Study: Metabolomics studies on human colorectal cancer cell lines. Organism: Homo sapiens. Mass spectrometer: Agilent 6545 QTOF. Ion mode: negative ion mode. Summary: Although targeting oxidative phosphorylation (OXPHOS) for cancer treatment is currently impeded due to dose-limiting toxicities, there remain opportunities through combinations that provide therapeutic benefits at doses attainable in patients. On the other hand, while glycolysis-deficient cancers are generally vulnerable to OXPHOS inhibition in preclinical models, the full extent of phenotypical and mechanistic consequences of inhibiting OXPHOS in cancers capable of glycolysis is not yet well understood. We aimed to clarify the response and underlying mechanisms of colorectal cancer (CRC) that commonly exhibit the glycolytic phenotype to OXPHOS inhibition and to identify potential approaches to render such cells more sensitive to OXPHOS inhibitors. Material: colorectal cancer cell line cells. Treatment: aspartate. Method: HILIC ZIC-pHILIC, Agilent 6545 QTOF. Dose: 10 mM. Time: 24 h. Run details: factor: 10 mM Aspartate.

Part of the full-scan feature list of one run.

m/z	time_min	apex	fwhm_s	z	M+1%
587.856	26.49	3.2e3	104	-	-
174.956	26.51	3.2e3	13	-	-
667.830	26.51	2.5e3	100	-	-
634.073	26.51	2.5e3	160	-	-
410.900	26.52	4.2e3	108	-	-
670.095	26.52	2.5e3	107	-	-
510.876	26.53	9.1e3	131	-	-
196.906	26.53	3.7e3	18	-	-
544.871	26.55	2.8e3	20	-	-
326.051	26.56	3.4e3	7	-	-
268.993	26.56	3.1e3	201	-	-
492.864	26.56	2.6e3	145	-	-
603.987	26.57	2.4e3	7	-	-
257.925	26.57	2.4e3	49	-	-
389.914	26.58	3.3e3	28	-	-
233.039	26.58	2.9e3	43	-	-
196.910	26.58	2.6e3	24	-	-
171.012	26.60	2.7e3	35	-	-
466.892	26.61	7.0e3	62	-	-
467.868	26.61	4.5e3	116	-	-
390.891	26.62	5.7e3	140	1	16
274.912	26.62	3.7e3	16	-	-
198.960	26.64	9.8e3	5	-	-
588.854	26.65	1.2e4	117	-	-
590.852	26.69	4.1e3	111	-	-
666.830	26.71	5.0e3	110	-	-
174.959	26.71	3.3e3	8	-	-
390.888	26.72	4.6e3	17	-	-
335.041	26.73	4.8e3	45	-	-
426.102	26.75	2.8e3	20	-	-
164.051	26.76	9.1e3	133	-	-
390.912	26.76	2.9e3	17	-	-
198.954	26.78	1.1e4	13	-	-
198.969	26.78	7.6e3	13	-	-
208.042	26.78	5.8e3	154	-	-
418.099	26.79	4.3e3	11	-	-
451.078	26.79	3.6e3	87	-	-
389.914	26.79	3.2e3	14	-	-
648.819	26.81	2.9e3	102	-	-
342.025	26.82	4.1e3	193	-	-
174.959	26.83	2.8e3	6	-	-
197.963	26.84	3.5e3	7	-	-
268.029	26.86	2.6e3	126	-	-
342.047	26.87	2.9e3	154	-	-
196.905	26.87	2.8e3	20	-	-
466.892	26.88	6.5e3	18	-	-
326.035	26.88	5.3e3	5	-	-
652.085	26.88	2.8e3	71	-	-
198.959	26.89	1.0e4	8	-	-
436.110	26.89	7.4e3	22	-	-
163.051	26.89	2.4e3	27	-	-
411.112	26.90	6.1e3	12	-	-
410.922	26.90	2.8e3	3	-	-
347.124	26.91	2.4e3	40	-	-
426.080	26.92	5.1e3	60	-	-
487.901	26.93	2.9e3	7	-	-
526.073	26.93	2.8e3	7	-	-
121.029	26.96	5.3e3	118	-	-
565.854	26.96	2.7e3	109	-	-
235.007	26.97	3.3e3	152	-	-
325.047	26.99	2.6e3	45	-	-
334.860	26.99	2.5e3	63	-	-
426.585	26.99	2.5e3	10	-	-
510.900	27.01	3.6e3	5	-	-
198.969	27.02	8.3e3	43	-	-
570.842	27.02	4.1e3	97	-	-
418.099	27.02	3.9e3	17	-	-
329.095	27.02	3.1e3	7	-	-
376.030	27.04	2.5e3	85	-	-
198.959	27.05	1.0e4	7	-	-
326.051	27.06	3.7e3	6	-	-
174.956	27.06	3.1e3	26	-	-
389.914	27.08	2.8e3	7	-	-
312.549	27.09	2.6e3	15	-	-
233.039	27.10	3.7e3	37	-	-
208.025	27.11	1.2e4	135	-	-
335.042	27.11	5.4e3	80	-	-
121.043	27.13	3.2e3	133	-	-
642.832	27.13	3.1e3	100	-	-
326.033	27.15	5.7e3	69	-	-
252.998	27.16	1.2e4	120	-	-
329.924	27.16	3.1e3	34	-	-
390.913	27.16	2.6e3	3	-	-
268.009	27.22	4.9e3	185	-	-
389.915	27.22	3.3e3	11	-	-
326.050	27.23	3.1e3	8	-	-
254.018	27.23	2.5e3	92	-	-
189.048	27.24	3.0e3	6	-	-
251.049	27.25	3.1e3	63	-	-
196.906	27.25	2.5e3	13	-	-
336.919	27.26	3.3e3	18	-	-
325.539	27.27	3.0e3	36	-	-
268.029	27.28	2.5e3	36	-	-
238.978	27.29	2.9e3	58	-	-
409.902	27.31	8.0e3	166	-	-
334.565	27.31	3.7e3	32	-	-
412.115	27.31	2.9e3	19	-	-
326.035	27.35	5.2e3	5	-	-
165.036	27.35	4.6e3	117	-	-
258.940	27.35	4.6e3	80	-	-
189.045	27.36	2.9e3	9	-	-
426.584	27.36	2.7e3	7	-	-
174.959	27.37	4.0e3	5	-	-
196.907	27.37	2.5e3	5	-	-
426.103	27.38	3.4e3	13	-	-
487.878	27.40	5.8e3	114	-	-
251.031	27.41	6.0e3	97	-	-
434.099	27.42	8.4e3	110	-	-
347.103	27.42	4.9e3	114	-	-
391.093	27.42	4.3e3	85	-	-
466.892	27.43	7.6e3	35	-	-
418.099	27.43	4.5e3	17	-	-
488.877	27.43	3.1e3	120	-	-
564.856	27.48	9.2e3	117	-	-
274.893	27.50	6.0e3	198	-	-
544.872	27.52	2.9e3	18	-	-
510.900	27.52	2.6e3	5	-	-
312.549	27.53	3.2e3	41	2	59
336.919	27.55	3.6e3	6	-	-
389.891	27.57	6.6e3	124	-	-
240.143	27.57	3.5e3	43	-	-
304.043	27.57	2.4e3	13	-	-
640.834	27.59	7.2e3	108	1	46
544.845	27.59	5.6e3	118	-	-
390.912	27.59	2.8e3	3	-	-
468.867	27.60	3.9e3	97	-	-
238.146	27.61	3.8e3	41	-	-
325.540	27.61	3.8e3	5	-	-
224.020	27.61	3.0e3	116	-	-
257.925	27.61	2.4e3	36	-	-
412.114	27.62	3.7e3	11	-	-
373.082	27.63	3.5e3	131	-	-
344.041	27.66	9.4e3	131	-	-
437.089	27.66	3.7e3	110	-	-
544.871	27.66	2.5e3	7	-	-
436.109	27.67	7.7e3	19	-	-
334.544	27.67	6.0e3	80	-	-
242.103	27.68	2.5e3	39	-	-
198.971	27.70	6.7e3	7	-	-
466.891	27.71	6.8e3	14	1	29
426.579	27.71	3.5e3	83	2	36
240.161	27.71	3.3e3	43	-	-
487.901	27.71	2.6e3	8	-	-
304.042	27.71	2.5e3	5	-	-
336.918	27.72	4.1e3	12	-	-
303.544	27.72	3.9e3	65	-	-
294.895	27.72	3.2e3	13	-	-
326.035	27.73	7.1e3	16	-	-
337.899	27.73	2.6e3	74	-	-
325.540	27.75	4.4e3	26	-	-
347.125	27.75	2.5e3	38	-	-
329.092	27.77	3.5e3	141	-	-
196.905	27.77	2.9e3	16	-	-
474.843	27.78	3.2e3	43	-	-
233.020	27.79	8.5e3	120	-	-
189.031	27.79	6.0e3	114	-	-
426.080	27.79	5.4e3	49	-	-
325.046	27.79	2.9e3	36	-	-
388.914	27.80	9.6e3	14	-	-
238.128	27.80	8.4e3	96	-	-
306.076	27.80	5.1e3	84	-	-
418.099	27.81	3.9e3	11	-	-
240.143	27.81	3.7e3	20	-	-
306.096	27.81	3.0e3	56	-	-
396.865	27.84	3.9e3	51	-	-
239.158	27.85	9.7e3	136	-	-
198.970	27.86	6.4e3	8	-	-
208.935	27.86	2.6e3	41	-	-
326.053	27.87	3.3e3	4	-	-
189.047	27.87	3.2e3	29	-	-
188.093	27.89	3.5e3	51	-	-
242.960	27.89	2.8e3	4	-	-
362.054	27.89	2.5e3	14	-	-
414.877	27.90	3.0e3	51	-	-
362.056	27.90	2.5e3	58	-	-
396.888	27.91	2.5e3	28	-	-
412.092	27.94	7.0e3	58	-	-
288.949	27.96	5.5e3	83	1	23
272.901	27.97	3.1e3	20	-	-
326.033	27.98	6.9e3	12	-	-
391.093	27.98	3.3e3	43	1	31
489.066	27.99	4.7e3	60	-	-
418.098	28.00	4.0e3	12	-	-
156.960	28.03	3.7e3	7	-	-
147.028	28.03	2.9e3	164	-	-
366.926	28.03	2.5e3	61	-	-
233.039	28.04	4.2e3	47	-	-
240.161	28.05	3.9e3	20	-	-
294.889	28.08	4.2e3	11	-	-
413.100	28.08	3.9e3	88	-	-
326.051	28.13	3.5e3	9	-	-
326.031	28.14	5.7e3	6	-	-
485.903	28.14	3.4e3	7	-	-
426.085	28.14	2.5e3	3	-	-
156.960	28.16	4.9e3	8	-	-
138.935	28.16	3.1e3	6	-	-
240.143	28.21	3.9e3	31	-	-
426.081	28.21	2.6e3	7	-	-
418.099	28.23	3.5e3	5	-	-
166.070	28.24	2.7e3	103	-	-
